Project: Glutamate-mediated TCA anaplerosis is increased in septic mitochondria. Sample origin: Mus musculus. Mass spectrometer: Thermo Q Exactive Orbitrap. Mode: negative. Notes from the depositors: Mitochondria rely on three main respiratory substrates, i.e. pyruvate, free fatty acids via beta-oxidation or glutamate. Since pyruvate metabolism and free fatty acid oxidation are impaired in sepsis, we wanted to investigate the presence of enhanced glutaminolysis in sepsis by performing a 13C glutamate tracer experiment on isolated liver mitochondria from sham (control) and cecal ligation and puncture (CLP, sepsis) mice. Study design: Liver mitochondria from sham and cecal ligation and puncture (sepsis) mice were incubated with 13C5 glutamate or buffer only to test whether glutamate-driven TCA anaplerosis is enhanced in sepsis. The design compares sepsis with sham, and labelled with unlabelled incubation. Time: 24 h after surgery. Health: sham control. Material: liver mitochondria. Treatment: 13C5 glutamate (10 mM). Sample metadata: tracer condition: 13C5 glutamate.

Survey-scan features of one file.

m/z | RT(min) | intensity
297.154 | 29.61 | 5.1e7
283.265 | 29.61 | 7.7e6
212.076 | 29.64 | 1.5e7
141.017 | 29.67 | 1.1e7
212.076 | 29.68 | 1.5e7
266.213 | 29.71 | 4.8e6
283.265 | 29.80 | 5.4e6
309.175 | 29.83 | 8.0e6
255.234 | 29.98 | 1.5e7
353.201 | 30.06 | 5.7e6
311.170 | 30.07 | 1.8e8
141.017 | 30.12 | 9.6e6
255.234 | 30.18 | 1.3e7
281.249 | 30.18 | 7.5e6
141.017 | 30.19 | 1.0e7
255.234 | 30.21 | 1.1e7
325.185 | 30.24 | 4.6e6
415.308 | 30.27 | 2.9e7
595.290 | 30.31 | 4.9e6
311.170 | 30.32 | 9.4e6
619.290 | 30.34 | 4.4e7
250.146 | 30.35 | 2.4e7
110.976 | 30.38 | 5.7e6
544.270 | 30.40 | 1.4e7
568.270 | 30.41 | 7.3e6
293.180 | 30.43 | 1.1e7
255.234 | 30.43 | 9.7e6
507.275 | 30.45 | 2.9e7
199.171 | 30.46 | 2.0e7
141.017 | 30.46 | 7.7e6
531.274 | 30.46 | 5.8e6
555.275 | 30.47 | 3.3e7
205.160 | 30.53 | 4.5e7
325.185 | 30.54 | 1.6e8
281.249 | 30.58 | 1.6e8
281.249 | 30.62 | 2.5e8
281.249 | 30.69 | 3.3e8
563.506 | 30.69 | 7.1e6
363.252 | 30.72 | 6.5e6
569.480 | 30.74 | 5.4e6
205.160 | 30.76 | 5.6e6
212.076 | 30.77 | 1.8e7
141.017 | 30.81 | 7.3e6
205.160 | 30.81 | 5.6e6
282.253 | 30.85 | 3.0e7
422.329 | 30.89 | 8.7e6
141.017 | 30.91 | 7.9e6
255.234 | 30.92 | 8.1e6
159.103 | 30.92 | 5.4e6
212.076 | 30.95 | 1.7e7
339.201 | 31.01 | 5.8e7
509.290 | 31.05 | 2.0e7
309.281 | 31.06 | 4.7e6
212.076 | 31.07 | 1.7e7
271.229 | 31.07 | 6.4e6
405.289 | 31.08 | 5.5e6
281.249 | 31.13 | 1.5e7
255.234 | 31.13 | 7.2e6
141.017 | 31.18 | 6.8e6
255.234 | 31.19 | 6.6e6
415.308 | 31.25 | 8.5e6
212.076 | 31.28 | 1.7e7
255.234 | 31.34 | 7.3e6
255.234 | 31.40 | 7.7e6
391.290 | 31.40 | 6.1e6
331.265 | 31.44 | 7.0e6
141.017 | 31.50 | 7.5e6
141.017 | 31.59 | 7.6e6
141.017 | 31.67 | 7.4e6
427.392 | 31.71 | 1.3e7
269.249 | 31.73 | 5.8e6
141.017 | 31.79 | 7.7e6
269.249 | 31.79 | 7.7e6
413.376 | 31.87 | 6.4e6
254.372 | 31.88 | 2.8e7
141.017 | 31.89 | 7.8e6
255.234 | 31.89 | 6.8e6
254.372 | 31.91 | 5.4e7
253.366 | 31.92 | 1.2e7
599.322 | 31.96 | 9.4e6
141.017 | 32.01 | 6.7e6
255.234 | 32.02 | 5.7e6
227.202 | 32.06 | 4.4e7
255.234 | 32.06 | 6.2e6
414.303 | 32.11 | 6.6e6
307.265 | 32.15 | 9.7e6
255.234 | 32.15 | 6.8e6
301.218 | 32.19 | 2.5e7
500.280 | 32.24 | 6.5e7
524.280 | 32.24 | 3.7e7
299.202 | 32.24 | 8.9e6
277.218 | 32.28 | 3.5e7
476.280 | 32.32 | 1.4e7
427.392 | 32.33 | 9.9e6
255.234 | 32.35 | 5.0e6
602.348 | 32.38 | 2.2e7
626.347 | 32.38 | 1.9e7
255.234 | 32.40 | 5.3e6
212.076 | 32.42 | 1.9e7
578.348 | 32.52 | 4.3e7
253.218 | 32.52 | 4.0e7
255.234 | 32.53 | 6.0e6
253.218 | 32.57 | 7.9e7
255.234 | 32.80 | 6.8e6
505.377 | 32.80 | 5.0e6
141.017 | 32.81 | 6.9e6
328.237 | 32.86 | 4.4e7
409.237 | 32.90 | 4.7e6
327.234 | 32.91 | 3.6e8
655.474 | 32.92 | 2.3e7
241.218 | 33.02 | 1.6e7
255.234 | 33.06 | 5.8e6
461.292 | 33.14 | 7.0e6
303.234 | 33.17 | 3.7e8
607.475 | 33.17 | 1.2e7
385.237 | 33.17 | 5.6e6
657.511 | 33.20 | 1.2e7
437.292 | 33.20 | 6.1e6
413.292 | 33.22 | 3.4e7
212.076 | 33.23 | 2.0e7
141.017 | 33.23 | 8.1e6
279.234 | 33.28 | 5.1e8
279.234 | 33.31 | 6.3e8
633.511 | 33.31 | 9.9e6
559.475 | 33.32 | 1.7e7
361.237 | 33.35 | 8.1e6
141.017 | 33.42 | 8.5e6
695.312 | 33.45 | 9.0e6
141.017 | 33.50 | 8.9e6
267.234 | 33.63 | 5.5e6
279.234 | 33.67 | 1.2e7
255.234 | 33.67 | 6.4e6
141.017 | 33.76 | 1.2e7
141.017 | 33.78 | 1.4e7
141.017 | 33.85 | 1.7e7
141.017 | 33.92 | 2.2e7
212.076 | 33.96 | 1.9e7
255.234 | 33.96 | 4.6e6
141.017 | 33.99 | 2.6e7
283.265 | 34.05 | 6.7e6
283.265 | 34.09 | 7.5e6
345.017 | 34.22 | 5.2e6
141.017 | 34.24 | 4.7e7
141.017 | 34.28 | 5.4e7
223.021 | 34.33 | 9.6e6
305.024 | 34.35 | 1.7e7
633.037 | 34.36 | 5.1e6
387.027 | 34.36 | 2.0e7
469.031 | 34.36 | 1.4e7
551.034 | 34.36 | 7.9e6
141.017 | 34.44 | 4.5e7
141.017 | 34.53 | 4.7e7
141.017 | 34.73 | 3.5e7
141.017 | 34.79 | 2.8e7
201.026 | 34.87 | 2.5e7
283.029 | 34.87 | 4.6e6
217.004 | 34.92 | 8.1e6
141.017 | 34.98 | 1.7e7
217.004 | 34.99 | 1.1e7
141.017 | 35.12 | 1.5e7
141.017 | 35.17 | 1.3e7
141.017 | 35.30 | 1.3e7
141.017 | 35.56 | 1.0e7
141.017 | 35.78 | 7.8e6
141.017 | 35.89 | 8.4e6
141.017 | 36.06 | 6.4e6
141.017 | 36.18 | 6.5e6
141.017 | 36.59 | 6.4e6
141.017 | 36.72 | 6.0e6
141.017 | 36.81 | 5.6e6
